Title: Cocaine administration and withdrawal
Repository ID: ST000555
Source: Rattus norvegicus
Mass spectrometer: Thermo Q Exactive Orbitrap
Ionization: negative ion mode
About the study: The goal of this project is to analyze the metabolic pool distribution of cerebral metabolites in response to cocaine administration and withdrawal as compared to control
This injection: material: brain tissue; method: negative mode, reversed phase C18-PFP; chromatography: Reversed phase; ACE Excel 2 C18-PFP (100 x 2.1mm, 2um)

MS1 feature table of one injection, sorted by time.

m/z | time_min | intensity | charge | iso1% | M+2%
329.3 | 5.13 | 2.1e4 | - | - | -
997.3 | 5.13 | 1.4e4 | - | - | -
233.2 | 5.13 | 1.3e4 | - | - | -
651.4 | 5.13 | 8.4e3 | - | - | -
755.3 | 5.13 | 8.4e3 | - | - | -
745.1 | 5.13 | 7.8e3 | 1 | 63 | -
831.3 | 5.13 | 7.1e3 | - | - | -
564.4 | 5.13 | 7.0e3 | - | - | -
460.3 | 5.13 | 6.8e3 | - | - | -
498.4 | 5.14 | 2.8e4 | 1 | 35 | 24
290.2 | 5.14 | 2.6e4 | - | - | -
740.6 | 5.14 | 2.3e4 | - | - | -
288.2 | 5.14 | 1.7e4 | - | - | -
701.1 | 5.14 | 1.4e4 | - | - | -
999.5 | 5.14 | 1.0e4 | - | - | -
401.2 | 5.14 | 9.2e3 | - | - | -
952.3 | 5.14 | 9.1e3 | - | - | -
539.3 | 5.14 | 7.7e3 | - | - | -
792.3 | 5.14 | 7.3e3 | - | - | -
764.9 | 5.14 | 7.3e3 | - | - | -
563.3 | 5.14 | 6.8e3 | - | - | -
354.4 | 5.14 | 6.5e3 | - | - | -
723.1 | 5.14 | 6.1e3 | - | - | -
816.2 | 5.14 | 5.8e3 | - | - | -
807.2 | 5.14 | 5.6e3 | - | - | -
304.3 | 5.15 | 3.7e4 | - | - | -
448.4 | 5.15 | 2.8e4 | - | - | -
449.4 | 5.15 | 2.0e4 | - | - | -
740.9 | 5.15 | 1.8e4 | - | - | -
784.8 | 5.15 | 1.8e4 | 1 | 41 | -
493.0 | 5.15 | 1.7e4 | - | - | -
447.8 | 5.15 | 1.2e4 | - | - | -
715.3 | 5.15 | 1.0e4 | - | - | -
430.4 | 5.15 | 8.9e3 | - | - | -
421.1 | 5.15 | 8.7e3 | - | - | -
486.5 | 5.15 | 7.9e3 | - | - | -
995.0 | 5.15 | 7.4e3 | - | - | -
408.3 | 5.15 | 7.2e3 | - | - | -
319.3 | 5.15 | 3.7e4 | - | - | -
402.2 | 5.15 | 2.4e4 | - | - | -
512.9 | 5.15 | 1.7e4 | 1 | 49 | -
305.3 | 5.15 | 1.5e4 | - | - | -
479.3 | 5.15 | 1.2e4 | - | - | -
833.0 | 5.15 | 6.2e3 | - | - | -
566.7 | 5.15 | 6.1e3 | - | - | -
475.1 | 5.16 | 1.9e4 | - | - | -
476.1 | 5.16 | 1.0e4 | - | - | -
437.2 | 5.16 | 9.2e3 | - | - | -
480.4 | 5.16 | 7.9e3 | - | - | -
264.2 | 5.16 | 7.5e3 | - | - | -
944.7 | 5.16 | 6.7e3 | - | - | -
964.8 | 5.16 | 6.4e3 | - | - | -
552.5 | 5.16 | 6.2e3 | - | - | -
976.3 | 5.16 | 5.8e3 | - | - | -
368.3 | 5.16 | 5.6e3 | - | - | -
817.4 | 5.16 | 5.6e3 | - | - | -
494.2 | 5.16 | 3.5e4 | - | - | -
470.6 | 5.16 | 2.0e4 | - | - | -
415.0 | 5.16 | 1.7e4 | - | - | -
791.9 | 5.16 | 1.7e4 | - | - | -
471.5 | 5.16 | 1.3e4 | - | - | -
759.8 | 5.16 | 1.0e4 | - | - | -
776.9 | 5.16 | 1.0e4 | 1 | 79 | -
203.2 | 5.16 | 9.4e3 | - | - | -
515.4 | 5.16 | 9.3e3 | - | - | -
484.3 | 5.16 | 8.9e3 | - | - | -
894.9 | 5.16 | 8.3e3 | - | - | -
579.2 | 5.16 | 7.8e3 | - | - | -
378.3 | 5.16 | 6.7e3 | - | - | -
405.1 | 5.16 | 6.2e3 | - | - | -
824.7 | 5.16 | 5.7e3 | - | - | -
363.1 | 5.17 | 1.8e4 | - | - | -
767.4 | 5.17 | 1.6e4 | - | - | -
381.3 | 5.17 | 1.4e4 | - | - | -
803.4 | 5.17 | 1.1e4 | 1 | 38 | -
837.2 | 5.17 | 1.0e4 | - | - | -
506.3 | 5.17 | 9.3e3 | - | - | -
905.5 | 5.17 | 9.1e3 | 1 | 55 | -
738.7 | 5.17 | 8.6e3 | - | - | -
469.2 | 5.17 | 8.1e3 | - | - | -
782.8 | 5.17 | 7.1e3 | - | - | -
491.7 | 5.17 | 7.0e3 | - | - | -
411.3 | 5.17 | 6.7e3 | - | - | -
708.4 | 5.17 | 6.5e3 | - | - | -
899.3 | 5.17 | 6.2e3 | - | - | -
601.5 | 5.17 | 6.0e3 | - | - | -
263.1 | 5.18 | 3.2e4 | - | - | -
705.3 | 5.18 | 2.6e4 | 1 | 40 | 19
766.5 | 5.18 | 2.2e4 | 1 | 60 | -
727.1 | 5.18 | 1.9e4 | 1 | 23 | -
810.8 | 5.18 | 1.7e4 | - | - | -
799.6 | 5.18 | 1.4e4 | - | - | -
788.5 | 5.18 | 1.2e4 | - | - | -
748.4 | 5.18 | 8.1e3 | - | - | -
787.1 | 5.18 | 5.6e3 | - | - | -
374.9 | 5.18 | 5.6e3 | - | - | -
384.2 | 5.18 | 1.6e4 | - | - | -
235.2 | 5.18 | 1.1e4 | - | - | -
975.4 | 5.18 | 8.6e3 | - | - | -
765.5 | 5.18 | 8.6e3 | - | - | -
897.8 | 5.18 | 7.8e3 | - | - | -
351.3 | 5.18 | 7.8e3 | - | - | -
781.3 | 5.18 | 7.7e3 | - | - | -
527.1 | 5.18 | 7.2e3 | - | - | -
930.4 | 5.18 | 7.0e3 | - | - | -
855.9 | 5.18 | 5.9e3 | - | - | -
820.2 | 5.18 | 5.7e3 | - | - | -
291.2 | 5.19 | 1.8e4 | - | - | -
822.6 | 5.19 | 8.4e3 | - | - | -
433.2 | 5.19 | 8.4e3 | - | - | -
427.3 | 5.19 | 8.0e3 | - | - | -
324.4 | 5.19 | 7.9e3 | - | - | -
779.1 | 5.19 | 7.7e3 | - | - | -
671.3 | 5.19 | 7.5e3 | - | - | -
289.2 | 5.19 | 6.6e3 | - | - | -
508.6 | 5.19 | 6.0e3 | - | - | -
387.2 | 5.20 | 1.6e4 | - | - | -
228.8 | 5.20 | 1.3e4 | - | - | -
453.2 | 5.20 | 1.3e4 | - | - | -
417.2 | 5.20 | 1.2e4 | - | - | -
649.1 | 5.20 | 1.1e4 | - | - | -
847.5 | 5.20 | 1.1e4 | - | - | -
388.2 | 5.20 | 1.0e4 | - | - | -
883.7 | 5.20 | 9.1e3 | - | - | -
884.7 | 5.20 | 8.6e3 | - | - | -
262.2 | 5.20 | 7.4e3 | - | - | -
864.7 | 5.20 | 6.9e3 | - | - | -
396.5 | 5.20 | 6.5e3 | - | - | -
922.3 | 5.20 | 6.4e3 | - | - | -
902.7 | 5.20 | 6.1e3 | - | - | -
606.1 | 5.20 | 6.0e3 | - | - | -
562.8 | 5.21 | 2.5e4 | 1 | 21 | -
386.9 | 5.21 | 2.3e4 | - | - | -
704.3 | 5.21 | 9.9e3 | - | - | -
950.2 | 5.21 | 9.2e3 | - | - | -
821.2 | 5.21 | 9.1e3 | - | - | -
383.3 | 5.21 | 8.7e3 | - | - | -
195.1 | 5.21 | 7.5e3 | - | - | -
921.7 | 5.21 | 7.5e3 | - | - | -
946.7 | 5.21 | 7.0e3 | - | - | -
173.0 | 5.21 | 7.0e3 | - | - | -
926.5 | 5.21 | 5.7e3 | - | - | -
919.2 | 5.21 | 5.6e3 | - | - | -
243.2 | 5.21 | 2.1e4 | - | - | -
563.0 | 5.21 | 1.8e4 | 1 | 28 | -
348.6 | 5.21 | 1.3e4 | - | - | -
541.3 | 5.21 | 1.1e4 | - | - | -
646.6 | 5.21 | 9.0e3 | - | - | -
659.6 | 5.21 | 8.6e3 | - | - | -
530.5 | 5.21 | 7.6e3 | - | - | -
824.0 | 5.21 | 7.4e3 | - | - | -
768.7 | 5.21 | 7.2e3 | - | - | -
198.2 | 5.21 | 6.0e3 | - | - | -
261.2 | 5.22 | 3.4e4 | - | - | -
306.2 | 5.22 | 2.9e4 | - | - | -
403.3 | 5.22 | 2.5e4 | - | - | -
461.3 | 5.22 | 2.0e4 | - | - | -
715.5 | 5.22 | 1.5e4 | - | - | -
916.1 | 5.22 | 1.1e4 | - | - | -
982.0 | 5.22 | 9.7e3 | - | - | -
524.3 | 5.22 | 6.8e3 | - | - | -
367.2 | 5.22 | 6.8e3 | - | - | -
670.7 | 5.22 | 6.0e3 | - | - | -
985.0 | 5.22 | 5.9e3 | - | - | -
390.2 | 5.22 | 5.7e3 | - | - | -
380.9 | 5.23 | 3.7e4 | - | - | -
307.2 | 5.23 | 2.1e4 | - | - | -
842.1 | 5.23 | 1.3e4 | - | - | -
834.2 | 5.23 | 1.2e4 | 1 | 67 | -
725.2 | 5.23 | 1.1e4 | - | - | -
655.2 | 5.23 | 1.0e4 | - | - | -
432.4 | 5.23 | 8.8e3 | - | - | -
394.2 | 5.23 | 8.6e3 | - | - | -
468.8 | 5.23 | 8.3e3 | - | - | -
455.4 | 5.23 | 7.7e3 | - | - | -
585.5 | 5.23 | 7.6e3 | - | - | -
438.2 | 5.23 | 7.3e3 | - | - | -
344.2 | 5.23 | 7.2e3 | - | - | -
737.5 | 5.23 | 7.2e3 | - | - | -
158.2 | 5.23 | 6.7e3 | - | - | -
970.6 | 5.23 | 6.4e3 | - | - | -
956.4 | 5.23 | 6.1e3 | - | - | -
561.5 | 5.23 | 5.9e3 | - | - | -
663.3 | 5.23 | 3.7e4 | 1 | 40 | 17
474.5 | 5.23 | 2.2e4 | - | - | -
952.1 | 5.23 | 2.2e4 | - | - | -
939.7 | 5.23 | 2.1e4 | - | - | -
475.3 | 5.23 | 2.0e4 | 1 | 50 | -
414.4 | 5.23 | 9.1e3 | - | - | -
413.2 | 5.23 | 8.5e3 | - | - | -
486.2 | 5.23 | 8.1e3 | - | - | -
758.3 | 5.23 | 8.1e3 | - | - | -
454.3 | 5.23 | 6.9e3 | - | - | -
545.5 | 5.23 | 6.5e3 | - | - | -
897.0 | 5.23 | 6.5e3 | - | - | -
607.1 | 5.23 | 5.6e3 | - | - | -
947.9 | 5.24 | 2.4e4 | - | - | -
477.1 | 5.24 | 2.2e4 | - | - | -
361.3 | 5.24 | 2.2e4 | - | - | -
294.1 | 5.24 | 2.2e4 | - | - | -
238.3 | 5.24 | 2.0e4 | - | - | -
793.2 | 5.24 | 1.6e4 | - | - | -
697.6 | 5.24 | 1.6e4 | - | - | -
688.1 | 5.24 | 1.5e4 | - | - | -
584.2 | 5.24 | 1.5e4 | - | - | -
221.2 | 5.24 | 1.5e4 | - | - | -
547.9 | 5.24 | 1.1e4 | - | - | -
164.1 | 5.24 | 9.1e3 | - | - | -
693.0 | 5.24 | 9.1e3 | - | - | -
838.1 | 5.24 | 8.7e3 | - | - | -
691.3 | 5.24 | 8.2e3 | - | - | -
986.2 | 5.24 | 8.0e3 | - | - | -
930.0 | 5.24 | 7.3e3 | - | - | -
757.3 | 5.24 | 7.2e3 | - | - | -
612.4 | 5.24 | 6.6e3 | - | - | -
768.4 | 5.24 | 6.1e3 | - | - | -
959.0 | 5.24 | 6.0e3 | - | - | -
756.3 | 5.24 | 5.9e3 | - | - | -
321.3 | 5.25 | 2.7e4 | - | - | -
435.3 | 5.25 | 2.1e4 | 1 | 28 | -
569.9 | 5.25 | 1.9e4 | - | - | -
364.8 | 5.25 | 1.9e4 | - | - | -
304.6 | 5.25 | 1.7e4 | - | - | -
523.3 | 5.25 | 1.7e4 | - | - | -
270.4 | 5.25 | 1.6e4 | - | - | -
879.8 | 5.25 | 1.4e4 | - | - | -
899.3 | 5.25 | 1.1e4 | - | - | -
483.4 | 5.25 | 1.1e4 | - | - | -
389.2 | 5.25 | 1.1e4 | - | - | -
548.3 | 5.25 | 1.0e4 | - | - | -
613.2 | 5.25 | 1.0e4 | - | - | -
504.2 | 5.25 | 8.9e3 | - | - | -
465.4 | 5.25 | 8.7e3 | - | - | -
802.4 | 5.25 | 8.4e3 | - | - | -
713.4 | 5.25 | 7.2e3 | - | - | -
924.6 | 5.25 | 6.8e3 | - | - | -
510.6 | 5.25 | 6.7e3 | - | - | -
965.2 | 5.25 | 6.5e3 | - | - | -
558.4 | 5.25 | 6.1e3 | - | - | -
943.3 | 5.25 | 5.9e3 | - | - | -
939.3 | 5.25 | 3.6e4 | - | - | -
310.4 | 5.25 | 2.4e4 | - | - | -
568.9 | 5.25 | 2.0e4 | - | - | -
101.0 | 5.25 | 1.8e4 | - | - | -
343.1 | 5.25 | 1.7e4 | - | - | -
317.3 | 5.25 | 1.7e4 | - | - | -
683.6 | 5.25 | 1.5e4 | - | - | -
581.2 | 5.25 | 1.2e4 | - | - | -
440.4 | 5.25 | 1.1e4 | - | - | -
621.9 | 5.25 | 1.1e4 | - | - | -
391.5 | 5.25 | 1.0e4 | - | - | -
129.0 | 5.25 | 9.1e3 | - | - | -
221.1 | 5.25 | 8.8e3 | - | - | -
632.4 | 5.25 | 8.3e3 | - | - | -
513.4 | 5.25 | 8.1e3 | - | - | -
891.6 | 5.25 | 7.3e3 | - | - | -
881.2 | 5.25 | 6.9e3 | - | - | -
576.1 | 5.25 | 6.5e3 | - | - | -
753.9 | 5.25 | 6.3e3 | - | - | -
895.8 | 5.25 | 6.2e3 | - | - | -
469.5 | 5.25 | 6.2e3 | - | - | -
466.4 | 5.25 | 6.2e3 | - | - | -
123.0 | 5.25 | 5.7e3 | - | - | -
800.1 | 5.26 | 2.9e4 | - | - | -
567.3 | 5.26 | 2.2e4 | - | - | -
429.3 | 5.26 | 1.5e4 | - | - | -
809.8 | 5.26 | 1.2e4 | - | - | -
471.2 | 5.26 | 1.2e4 | - | - | -
489.2 | 5.26 | 1.2e4 | - | - | -
473.3 | 5.26 | 1.2e4 | - | - | -
660.7 | 5.26 | 1.0e4 | - | - | -
783.4 | 5.26 | 9.2e3 | - | - | -
957.3 | 5.26 | 8.9e3 | - | - | -
676.6 | 5.26 | 8.5e3 | - | - | -
885.4 | 5.26 | 8.1e3 | - | - | -
318.5 | 5.26 | 8.1e3 | - | - | -
411.3 | 5.26 | 7.3e3 | - | - | -
242.3 | 5.26 | 6.5e3 | - | - | -
709.3 | 5.26 | 6.4e3 | - | - | -
955.3 | 5.26 | 6.2e3 | - | - | -
888.8 | 5.26 | 2.6e4 | - | - | -
359.3 | 5.26 | 2.6e4 | - | - | -
903.0 | 5.26 | 1.9e4 | - | - | -
565.6 | 5.26 | 1.8e4 | - | - | -
798.4 | 5.26 | 1.2e4 | - | - | -
833.8 | 5.26 | 1.2e4 | - | - | -
472.5 | 5.26 | 1.1e4 | - | - | -
850.2 | 5.26 | 1.1e4 | - | - | -
821.6 | 5.26 | 9.7e3 | - | - | -
932.6 | 5.26 | 9.3e3 | - | - | -
982.4 | 5.26 | 8.9e3 | - | - | -
898.5 | 5.26 | 7.8e3 | - | - | -
85.0 | 5.26 | 7.0e3 | - | - | -
573.4 | 5.26 | 6.9e3 | - | - | -
881.9 | 5.26 | 6.6e3 | - | - | -
846.2 | 5.26 | 6.5e3 | - | - | -
844.3 | 5.26 | 5.9e3 | - | - | -
950.9 | 5.27 | 2.2e4 | - | - | -
323.3 | 5.27 | 1.7e4 | - | - | -
309.2 | 5.27 | 1.5e4 | - | - | -
862.7 | 5.27 | 1.4e4 | - | - | -
389.5 | 5.27 | 1.0e4 | - | - | -
730.5 | 5.27 | 1.0e4 | - | - | -
93.0 | 5.27 | 1.0e4 | - | - | -
87.0 | 5.27 | 1.0e4 | - | - | -
95.0 | 5.27 | 9.0e3 | - | - | -
487.3 | 5.27 | 7.5e3 | - | - | -
412.2 | 5.27 | 7.0e3 | - | - | -
492.5 | 5.27 | 5.7e3 | - | - | -
944.5 | 5.27 | 5.7e3 | - | - | -
383.1 | 5.28 | 3.3e4 | 1 | 29 | -
904.1 | 5.28 | 2.6e4 | - | - | -
414.9 | 5.28 | 2.0e4 | - | - | -
622.7 | 5.28 | 1.7e4 | - | - | -
642.4 | 5.28 | 1.5e4 | - | - | -
901.2 | 5.28 | 1.4e4 | - | - | -
416.2 | 5.28 | 1.3e4 | - | - | -
500.6 | 5.28 | 1.2e4 | - | - | -
634.7 | 5.28 | 1.1e4 | - | - | -
824.9 | 5.28 | 8.4e3 | - | - | -
891.2 | 5.28 | 7.7e3 | - | - | -
962.0 | 5.28 | 7.4e3 | - | - | -
714.5 | 5.28 | 7.2e3 | - | - | -
151.0 | 5.28 | 5.8e3 | - | - | -
373.0 | 5.28 | 3.5e4 | - | - | -
542.2 | 5.28 | 2.6e4 | - | - | -
930.2 | 5.28 | 2.5e4 | - | - | -
606.6 | 5.28 | 2.2e4 | - | - | -
368.4 | 5.28 | 1.3e4 | - | - | -
341.3 | 5.28 | 1.3e4 | - | - | -
973.4 | 5.28 | 1.2e4 | - | - | -
767.1 | 5.28 | 8.5e3 | - | - | -
135.0 | 5.28 | 7.6e3 | - | - | -
328.3 | 5.28 | 7.1e3 | - | - | -
748.9 | 5.28 | 6.9e3 | - | - | -
197.1 | 5.28 | 6.8e3 | - | - | -
789.6 | 5.28 | 6.2e3 | - | - | -
812.4 | 5.28 | 5.6e3 | - | - | -
951.4 | 5.29 | 3.5e4 | 1 | 57 | -
928.7 | 5.29 | 3.4e4 | - | - | -
640.1 | 5.29 | 1.2e4 | - | - | -
671.2 | 5.29 | 1.1e4 | - | - | -
804.9 | 5.29 | 1.1e4 | - | - | -
896.7 | 5.29 | 1.0e4 | - | - | -
915.3 | 5.29 | 9.4e3 | 1 | 66 | -
374.9 | 5.29 | 9.2e3 | - | - | -
883.3 | 5.29 | 8.3e3 | - | - | -
740.7 | 5.29 | 7.8e3 | - | - | -
847.6 | 5.30 | 2.0e4 | - | - | -
857.3 | 5.30 | 1.6e4 | - | - | -
508.4 | 5.30 | 1.2e4 | - | - | -
808.2 | 5.30 | 9.1e3 | - | - | -
629.4 | 5.30 | 8.7e3 | - | - | -
941.4 | 5.30 | 8.2e3 | - | - | -
905.8 | 5.30 | 7.8e3 | - | - | -
540.4 | 5.30 | 7.3e3 | - | - | -
761.6 | 5.30 | 7.1e3 | - | - | -
257.3 | 5.30 | 2.3e4 | - | - | -
673.5 | 5.30 | 2.2e4 | - | - | -
877.5 | 5.30 | 2.0e4 | - | - | -
720.8 | 5.30 | 1.9e4 | - | - | -
419.2 | 5.30 | 1.9e4 | - | - | -
425.2 | 5.30 | 1.9e4 | - | - | -
284.4 | 5.30 | 1.8e4 | - | - | -
744.3 | 5.30 | 1.8e4 | - | - | -
801.1 | 5.30 | 1.7e4 | - | - | -
972.9 | 5.30 | 1.6e4 | - | - | -
861.6 | 5.30 | 1.1e4 | - | - | -
329.4 | 5.30 | 1.1e4 | - | - | -
581.4 | 5.30 | 8.8e3 | - | - | -
507.3 | 5.30 | 8.4e3 | - | - | -
537.5 | 5.31 | 3.5e4 | 1 | 23 | -
495.3 | 5.31 | 3.4e4 | - | - | -
478.8 | 5.31 | 3.2e4 | - | - | -
683.0 | 5.31 | 2.2e4 | - | - | -
906.6 | 5.31 | 2.1e4 | - | - | -
468.2 | 5.31 | 1.7e4 | - | - | -
636.0 | 5.31 | 1.7e4 | - | - | -
822.6 | 5.31 | 1.6e4 | - | - | -
965.0 | 5.31 | 1.4e4 | - | - | -
917.4 | 5.31 | 1.3e4 | - | - | -
942.5 | 5.31 | 1.3e4 | - | - | -
358.3 | 5.31 | 1.3e4 | - | - | -
407.1 | 5.31 | 1.1e4 | - | - | -
835.3 | 5.31 | 1.0e4 | - | - | -
668.6 | 5.31 | 5.6e3 | - | - | -
685.1 | 5.31 | 3.6e4 | 1 | 48 | -
360.4 | 5.31 | 2.7e4 | - | - | -
635.2 | 5.31 | 2.5e4 | - | - | -
897.3 | 5.31 | 1.8e4 | - | - | -
669.4 | 5.31 | 1.6e4 | - | - | -
447.4 | 5.31 | 1.5e4 | - | - | -
628.1 | 5.31 | 1.5e4 | - | - | -
501.1 | 5.31 | 1.4e4 | - | - | -
732.4 | 5.31 | 1.2e4 | - | - | -
159.1 | 5.31 | 1.1e4 | - | - | -
363.4 | 5.31 | 8.3e3 | - | - | -
491.4 | 5.31 | 6.2e3 | - | - | -
658.5 | 5.32 | 3.9e4 | - | - | -
296.4 | 5.32 | 3.3e4 | - | - | -
